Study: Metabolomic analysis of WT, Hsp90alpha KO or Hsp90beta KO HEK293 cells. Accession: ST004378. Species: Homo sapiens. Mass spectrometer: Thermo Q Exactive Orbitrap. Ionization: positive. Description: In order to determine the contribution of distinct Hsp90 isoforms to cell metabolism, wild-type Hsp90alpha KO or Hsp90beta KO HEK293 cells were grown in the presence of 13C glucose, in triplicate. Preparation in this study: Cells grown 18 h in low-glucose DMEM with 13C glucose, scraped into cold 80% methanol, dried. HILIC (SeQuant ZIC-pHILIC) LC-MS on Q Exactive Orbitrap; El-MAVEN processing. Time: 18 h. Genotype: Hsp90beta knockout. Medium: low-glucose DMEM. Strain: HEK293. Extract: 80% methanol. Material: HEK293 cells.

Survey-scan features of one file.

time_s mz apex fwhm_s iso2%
679 85.048 3.5e5 12 -
679 95.060 3.2e5 213 -
679 595.157 2.0e5 12 -
679 279.129 1.9e5 13 -
679 134.063 1.7e5 8 -
679 252.107 1.7e5 13 -
679 159.113 1.7e5 42 -
679 176.103 1.5e5 12 -
679 194.084 1.5e5 24 -
679 493.122 1.5e5 11 -
679 154.016 5.4e4 8 -
679 257.978 5.2e4 9 -
680 189.087 3.8e5 11 -
680 331.076 3.5e5 21 -
680 148.041 2.7e5 5 -
680 331.126 1.8e5 19 -
680 207.058 1.7e5 18 -
680 276.119 1.1e5 8 -
680 86.353 1.1e5 9 -
680 296.090 7.4e4 14 -
680 73.707 7.1e4 8 -
681 152.071 2.5e5 18 -
681 276.084 1.4e5 9 -
681 85.028 1.0e5 11 -
681 117.066 4.0e4 21 -
683 499.142 3.1e5 11 -
683 435.128 2.5e5 13 -
683 332.068 2.1e5 17 -
683 471.140 2.0e5 12 -
683 623.159 1.5e5 13 -
683 131.047 1.4e5 13 -
683 784.243 1.3e5 12 -
683 170.042 1.2e5 15 -
683 556.743 8.8e4 15 -
683 293.091 8.5e4 16 -
683 778.222 4.9e4 11 -
684 116.107 1.4e5 115 -
684 208.092 1.3e5 19 -
684 166.097 1.3e5 377 -
684 310.056 8.5e4 12 -
684 99.055 8.5e4 4 -
684 184.235 7.3e4 14 -
685 353.108 2.7e5 15 -
685 148.047 1.4e5 8 -
685 151.064 1.1e5 8 -
685 230.140 1.0e5 215 -
685 365.112 9.0e4 14 -
685 493.152 9.0e4 8 -
685 173.128 7.9e4 11 -
685 126.128 3.0e4 12 -
685 217.107 3.0e4 8 -
686 136.051 2.2e5 6 -
686 316.076 1.7e5 13 -
686 130.046 1.6e5 8 -
686 638.159 1.5e5 16 -
686 222.029 1.5e5 22 -
686 274.068 1.3e5 9 -
686 206.152 1.2e5 7 -
686 347.167 1.0e5 9 -
686 404.235 1.0e5 18 -
686 317.083 7.6e4 9 -
686 297.120 7.1e4 8 -
686 293.084 6.6e4 9 -
686 106.779 3.2e4 13 -
687 232.140 2.8e5 17 -
687 489.114 1.8e5 12 -
687 86.060 1.0e5 366 -
687 666.130 9.7e4 11 -
687 333.060 8.3e4 16 -
687 130.123 7.9e4 31 -
687 170.096 6.9e4 8 -
687 124.039 6.9e4 13 -
687 315.149 6.9e4 26 -
687 156.113 6.2e4 6 -
687 98.060 6.1e4 19 -
687 951.186 6.0e4 6 -
687 521.124 5.7e4 5 -
688 286.122 1.5e5 13 -
688 192.024 1.2e5 13 -
688 352.054 1.1e5 11 -
688 493.090 9.1e4 9 -
688 263.146 8.8e4 12 -
688 109.084 7.7e4 8 -
688 82.048 7.1e4 13 -
688 247.092 7.1e4 7 -
688 304.032 6.3e4 7 -
688 146.081 6.0e4 8 -
688 159.076 5.9e4 8 -
690 137.055 2.1e5 6 -
690 535.120 9.5e4 11 -
690 171.095 7.6e4 12 -
690 184.008 6.3e4 11 -
690 664.116 5.2e4 15 -
691 204.134 1.4e5 14 -
691 332.078 1.0e5 20 -
691 790.104 9.3e4 7 -
691 234.077 8.2e4 7 -
691 184.101 8.0e4 6 -
691 100.112 7.5e4 21 -
691 126.074 6.4e4 8 -
691 131.081 6.0e4 374 -
691 319.044 5.8e4 7 -
691 90.273 3.0e4 5 -
691 123.091 2.7e4 12 -
692 85.048 1.1e5 14 -
692 154.097 9.5e4 7 -
692 201.087 7.8e4 14 -
692 125.090 7.5e4 7 -
692 400.146 6.1e4 24 -
692 404.161 5.3e4 6 -
692 359.148 3.1e4 8 -
693 326.095 1.8e5 8 -
693 452.187 1.3e5 14 -
693 74.024 1.2e5 13 -
693 487.179 1.1e5 9 -
693 134.039 9.3e4 8 -
693 194.117 8.7e4 31 -
693 611.197 7.9e4 7 -
693 318.047 7.8e4 4 -
693 121.668 7.3e4 14 -
693 773.137 6.6e4 6 -
693 287.125 6.5e4 8 -
693 136.112 5.9e4 5 -
693 373.322 5.9e4 5 -
693 238.092 5.8e4 21 -
693 438.124 4.8e4 5 -
693 531.136 3.2e4 7 -
693 182.032 3.2e4 9 -
693 492.241 2.8e4 7 -
694 137.055 3.0e5 9 -
694 116.034 2.6e5 12 -
694 175.071 1.7e5 12 -
694 277.103 1.0e5 12 -
694 110.071 1.0e5 30 -
694 101.071 9.1e4 33 -
694 308.067 7.4e4 11 -
694 135.042 5.1e4 12 -
694 392.287 4.5e4 35 -
694 162.072 3.2e4 13 -
694 157.074 2.9e4 8 -
696 304.114 3.7e5 12 -
696 157.061 2.0e5 13 -
696 201.066 1.7e5 372 -
696 328.125 1.2e5 12 -
696 98.984 1.0e5 12 -
696 258.074 9.9e4 14 -
696 175.119 7.5e4 13 -
696 97.040 7.2e4 26 -
696 353.086 5.7e4 9 -
696 177.033 5.5e4 26 -
696 199.169 4.9e4 11 -
697 507.111 3.9e5 15 -
697 435.100 3.8e5 8 -
697 308.109 1.5e5 15 -
697 323.101 1.2e5 5 -
697 451.166 1.2e5 11 -
697 203.053 1.2e5 13 -
697 519.178 9.8e4 14 -
697 311.100 8.1e4 11 -
697 312.093 5.0e4 12 -
697 188.128 4.7e4 12 -
697 310.469 3.0e4 15 -
698 455.136 2.9e5 11 -
698 631.126 2.4e5 14 17
698 206.048 1.9e5 12 -
698 306.075 1.7e5 32 -
698 72.081 9.1e4 364 -
698 244.079 8.9e4 7 -
698 174.085 8.1e4 12 -
698 128.107 7.5e4 8 -
698 457.142 7.4e4 9 -
698 366.114 6.9e4 8 -
698 167.048 6.2e4 23 -
698 198.097 6.0e4 14 -
698 808.166 5.7e4 5 -
698 792.210 5.6e4 12 -
698 291.064 5.6e4 12 -
698 916.223 5.5e4 9 -
698 90.273 5.1e4 9 -
698 127.050 4.5e4 26 -
699 625.101 3.2e5 10 -
699 192.096 3.1e5 11 -
699 143.072 2.4e5 11 -
699 96.044 1.2e5 37 -
699 226.101 1.1e5 17 -
699 750.172 9.5e4 7 -
699 333.086 8.9e4 12 -
699 441.121 8.6e4 7 -
699 647.083 8.5e4 10 -
699 107.070 8.3e4 354 -
699 177.062 8.2e4 9 -
699 115.095 7.1e4 27 -
699 208.100 6.9e4 8 -
699 319.090 6.5e4 10 -
699 412.147 6.2e4 7 -
699 322.070 6.0e4 21 -
699 457.097 5.0e4 7 -
699 904.173 4.9e4 6 -
699 194.103 4.7e4 7 -
699 186.185 4.6e4 8 -
